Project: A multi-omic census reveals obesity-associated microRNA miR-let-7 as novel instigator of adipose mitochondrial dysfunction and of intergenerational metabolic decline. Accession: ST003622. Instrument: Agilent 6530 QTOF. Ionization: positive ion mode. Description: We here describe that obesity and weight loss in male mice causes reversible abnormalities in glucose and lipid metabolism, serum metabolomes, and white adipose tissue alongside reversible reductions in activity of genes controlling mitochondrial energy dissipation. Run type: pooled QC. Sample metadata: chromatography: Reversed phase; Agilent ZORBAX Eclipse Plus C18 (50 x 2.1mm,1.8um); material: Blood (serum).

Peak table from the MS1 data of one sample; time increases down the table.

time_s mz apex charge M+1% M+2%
425 901.431 8.3e2 - - -
425 313.235 3.5e3 - - -
425 293.176 2.6e3 1 27 -
425 291.253 1.8e3 - - -
425 90.507 1.1e3 - - -
425 319.225 8.0e2 - - -
425 405.299 6.9e2 - - -
426 357.263 2.8e3 - - -
426 150.027 7.4e2 - - -
426 352.317 2.8e3 - - -
426 308.279 2.4e3 1 25 -
426 401.285 1.1e3 - - -
426 158.965 8.3e2 - - -
426 335.272 1.7e3 - - -
426 158.153 8.6e2 - - -
427 226.952 1.6e3 - - -
427 100.155 1.4e3 - - -
427 392.168 1.3e3 - - -
427 314.245 7.9e2 - - -
427 256.300 3.4e3 - - -
427 114.066 1.1e3 - - -
427 406.201 1.3e3 - - -
427 459.276 9.0e2 - - -
427 332.204 7.9e2 - - -
428 520.338 7.9e2 - - -
428 392.172 1.2e3 - - -
428 407.207 8.1e2 - - -
428 586.311 2.3e3 1 29 -
428 365.137 1.7e3 - - -
428 458.272 1.3e3 - - -
428 217.108 1.2e3 - - -
428 534.298 1.1e3 1 49 -
428 831.418 1.1e3 - - -
428 271.154 8.4e2 - - -
429 654.295 1.1e3 - - -
429 145.114 9.1e2 - - -
429 258.243 1.5e3 - - -
429 407.199 8.7e2 - - -
429 997.694 8.5e2 - - -
429 294.180 7.0e2 - - -
430 899.445 9.2e2 - - -
430 330.264 2.6e3 - - -
430 434.337 1.6e3 - - -
430 351.194 1.1e3 - - -
430 520.330 1.0e3 - - -
430 458.282 1.0e3 - - -
430 861.600 6.8e2 - - -
430 859.605 2.7e3 - - -
430 480.237 1.3e3 - - -
430 178.121 7.3e2 - - -
431 228.268 3.5e3 - - -
431 158.152 7.4e2 - - -
431 1038.626 7.0e2 - - -
431 304.296 6.8e2 - - -
431 422.322 1.4e3 - - -
431 150.025 6.8e2 - - -
432 522.354 1.2e3 - - -
432 124.087 8.5e2 - - -
432 434.333 1.8e3 - - -
432 114.067 1.4e3 - - -
432 158.963 7.8e2 - - -
432 391.281 7.8e2 - - -
433 920.558 9.9e2 - - -
433 340.356 1.8e3 - - -
433 528.410 1.0e3 - - -
433 319.223 9.0e2 - - -
433 766.525 7.2e2 - - -
433 297.245 6.9e2 - - -
433 362.924 6.8e2 - - -
434 100.155 1.4e3 - - -
434 261.132 1.0e3 - - -
434 501.163 9.7e2 - - -
434 444.325 9.6e2 - - -
434 488.360 8.3e2 - - -
434 417.298 1.6e3 1 35 -
434 484.388 1.5e3 - - -
434 923.009 1.2e3 - - -
434 917.400 8.0e2 1 65 -
434 276.171 7.7e2 - - -
434 766.533 7.2e2 - - -
435 271.153 7.1e2 - - -
435 449.289 6.8e2 - - -
435 406.281 4.1e3 - - -
435 185.082 3.4e3 - - -
435 440.361 2.1e3 - - -
435 287.147 9.1e2 - - -
435 896.467 6.8e2 - - -
435 129.018 2.4e3 - - -
435 335.276 9.2e2 - - -
435 102.085 7.0e2 - - -
436 396.333 2.5e3 1 24 -
436 357.262 2.1e3 - - -
436 498.352 7.4e2 - - -
436 158.966 7.3e2 - - -
436 313.236 2.5e3 1 18 -
436 226.953 2.1e3 - - -
436 308.279 1.7e3 - - -
436 281.175 7.6e2 - - -
436 291.251 1.5e3 - - -
436 121.139 1.2e3 - - -
436 100.184 8.5e2 - - -
437 406.205 1.4e3 - - -
437 143.959 9.0e2 - - -
437 184.986 2.6e3 - - -
437 99.969 8.6e2 - - -
437 147.110 8.1e2 - - -
437 195.124 7.2e2 - - -
437 90.936 7.2e2 - - -
437 256.300 3.6e3 - - -
437 217.105 1.5e3 - - -
437 261.132 8.5e2 - - -
437 454.367 7.4e2 - - -
438 227.125 2.6e3 - - -
438 100.155 1.5e3 - - -
438 301.147 9.4e2 - - -
438 243.134 9.4e2 - - -
438 158.155 9.1e2 - - -
438 501.171 7.0e2 - - -
438 371.275 8.2e2 - - -
438 332.203 6.9e2 - - -
438 150.027 1.1e3 - - -
438 229.270 9.9e2 - - -
438 319.227 6.9e2 - - -
439 410.345 1.5e3 - - -
439 366.316 1.3e3 - - -
439 861.602 7.4e2 - - -
439 226.950 2.5e3 - - -
439 415.304 9.3e2 - - -
439 304.297 7.6e2 - - -
440 366.322 1.0e3 - - -
440 257.304 8.8e2 - - -
440 341.283 7.0e2 - - -
440 352.336 1.4e3 - - -
441 371.278 1.2e3 - - -
441 274.272 7.9e2 - - -
441 327.248 1.1e3 - - -
441 978.611 7.7e2 - - -
441 124.085 8.5e2 - - -
442 447.346 1.5e3 - - -
442 455.310 9.7e2 - - -
442 145.114 8.6e2 - - -
442 243.137 6.7e2 - - -
442 150.024 8.0e2 - - -
442 457.273 3.8e3 - - -
442 293.175 3.5e3 - - -
442 226.953 1.9e3 - - -
442 899.443 1.0e3 - - -
443 103.130 1.1e3 - - -
443 570.591 8.3e2 - - -
443 391.274 7.3e2 - - -
443 128.150 7.3e2 - - -
443 256.298 3.5e3 - - -
443 340.356 1.9e3 - - -
443 917.397 1.3e3 - - -
443 896.468 1.0e3 1 52 -
443 107.966 8.0e2 - - -
443 901.413 2.4e3 1 51 21
444 997.671 8.3e2 - - -
444 459.270 7.2e2 - - -
444 100.155 1.3e3 - - -
444 455.305 1.1e3 - - -
444 861.613 7.6e2 - - -
444 405.288 7.2e2 - - -
444 723.494 7.4e2 - - -
444 167.033 7.3e2 - - -
444 664.448 6.9e2 - - -
445 122.093 1.3e3 - - -
445 319.221 1.1e3 - - -
445 485.190 1.2e3 - - -
445 105.111 9.6e2 - - -
446 369.123 2.2e3 1 36 -
446 391.280 1.1e3 - - -
446 898.603 1.1e3 - - -
446 135.002 8.3e2 - - -
446 339.267 7.2e2 - - -
446 430.915 7.1e2 - - -
446 544.334 2.3e3 1 32 -
446 270.240 1.1e3 - - -
446 263.076 7.1e2 - - -
446 518.316 1.1e3 - - -
446 663.449 1.0e3 - - -
446 430.907 6.9e2 - - -
447 522.351 3.6e3 1 36 -
447 861.596 9.9e2 - - -
447 158.963 9.2e2 - - -
447 854.576 4.2e3 1 48 20
447 65.019 8.1e2 - - -
447 875.504 7.8e2 - - -
447 329.189 7.1e2 - - -
448 860.602 2.3e3 - - -
448 679.468 8.1e2 - - -
448 997.687 6.9e2 - - -
448 331.206 6.7e2 - - -
448 815.508 2.7e3 1 56 -
448 443.300 2.2e3 - - -
448 340.356 1.6e3 - - -
449 831.481 1.7e3 1 48 -
449 399.272 1.1e3 - - -
449 391.287 1.0e3 - - -
449 276.169 1.0e3 - - -
